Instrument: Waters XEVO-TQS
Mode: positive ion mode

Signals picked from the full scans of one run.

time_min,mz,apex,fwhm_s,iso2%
5.35,120.982,1.1e7,18,-
5.35,632.127,1.0e7,31,-
5.35,120.854,1.0e7,24,-
5.35,120.598,9.9e6,18,-
5.35,631.935,9.6e6,31,-
5.35,121.110,9.6e6,12,-
5.35,120.662,9.5e6,18,-
5.39,625.022,5.6e7,47,-
5.39,624.510,3.6e7,53,-
5.39,606.781,2.0e7,59,-
5.39,607.101,1.6e7,41,-
5.39,626.494,1.0e7,39,-
5.39,607.357,1.0e7,33,-
5.39,631.871,9.3e6,35,-
5.39,627.134,9.2e6,16,-
5.39,631.807,8.5e6,27,-
5.42,610.045,8.0e7,51,-
5.42,646.464,6.8e7,53,-
5.42,646.528,6.2e7,43,-
5.42,610.301,5.8e7,49,-
5.42,610.365,5.1e7,49,-
5.42,646.784,4.4e7,45,-
5.42,646.656,4.4e7,47,-
5.42,646.976,3.8e7,49,-
5.42,647.168,3.7e7,45,-
5.42,610.557,2.9e7,45,-
5.42,647.360,2.6e7,53,-
5.42,644.416,2.5e7,55,-
5.42,610.813,2.3e7,49,-
5.42,611.005,2.3e7,47,-
5.42,647.424,2.1e7,45,-
5.42,177.114,1.9e7,41,-
5.42,176.922,1.8e7,35,-
5.42,647.488,1.8e7,39,-
5.42,176.986,1.8e7,37,-
5.42,177.050,1.7e7,33,-
5.42,176.794,1.7e7,35,-
5.42,176.666,1.5e7,37,-
5.42,647.552,1.5e7,49,-
5.42,176.602,1.4e7,45,-
5.42,177.306,1.3e7,29,-
5.42,647.936,1.2e7,33,-
5.42,648.000,1.1e7,37,-
5.42,176.474,1.0e7,12,-
5.45,645.952,1.3e8,53,-
5.45,646.080,1.3e8,53,-
5.45,646.208,1.3e8,49,-
5.45,646.272,1.3e8,51,-
5.45,646.336,1.1e8,47,-
5.45,646.400,8.8e7,53,-
5.45,610.237,6.6e7,49,-
5.45,646.592,5.2e7,45,-
5.45,646.720,4.7e7,45,-
5.45,646.912,4.0e7,45,-
5.45,647.040,3.8e7,49,-
5.45,647.296,3.0e7,45,-
5.45,610.749,2.2e7,51,-
5.45,177.178,2.2e7,24,-
5.45,176.730,1.9e7,31,-
5.45,176.858,1.7e7,37,-
5.45,177.242,1.5e7,47,-
5.45,611.325,1.5e7,47,-
5.45,176.538,1.3e7,33,-
5.45,611.389,1.3e7,39,-
5.45,647.808,1.3e7,39,-
5.45,236.063,1.3e7,31,-
5.45,236.127,1.2e7,18,-
5.45,648.192,1.0e7,31,-
5.45,236.191,9.8e6,10,-
5.49,146.008,2.6e7,92,-
5.49,611.133,2.0e7,49,-
5.49,265.953,1.9e7,16,-
5.49,265.569,1.8e7,14,-
5.49,226.718,1.7e7,61,-
5.49,227.166,1.6e7,63,-
5.49,227.102,1.5e7,71,-
5.49,235.999,1.4e7,65,-
5.49,226.910,1.4e7,35,-
5.49,226.590,1.3e7,29,-
5.49,148.120,1.0e7,43,-
5.49,148.056,1.0e7,47,-
5.49,278.626,7.6e6,16,-
5.52,145.368,4.4e7,84,-
5.52,145.432,2.5e7,86,-
5.52,145.496,2.4e7,90,-
5.52,610.877,2.1e7,51,-
5.52,59.281,1.7e7,124,-
5.52,227.230,1.2e7,24,-
5.52,147.416,1.1e7,47,-
5.52,626.686,1.1e7,31,-
5.52,172.698,7.4e6,22,-
5.56,146.392,1.3e8,161,-
5.56,610.429,3.9e7,49,-
5.56,145.560,2.4e7,94,-
5.56,233.375,1.3e7,41,-
5.56,626.942,1.0e7,29,-
5.56,103.956,1.0e7,45,-
5.56,163.353,7.2e6,12,-
5.59,608.573,1.3e8,51,-
5.59,609.405,1.1e8,49,-
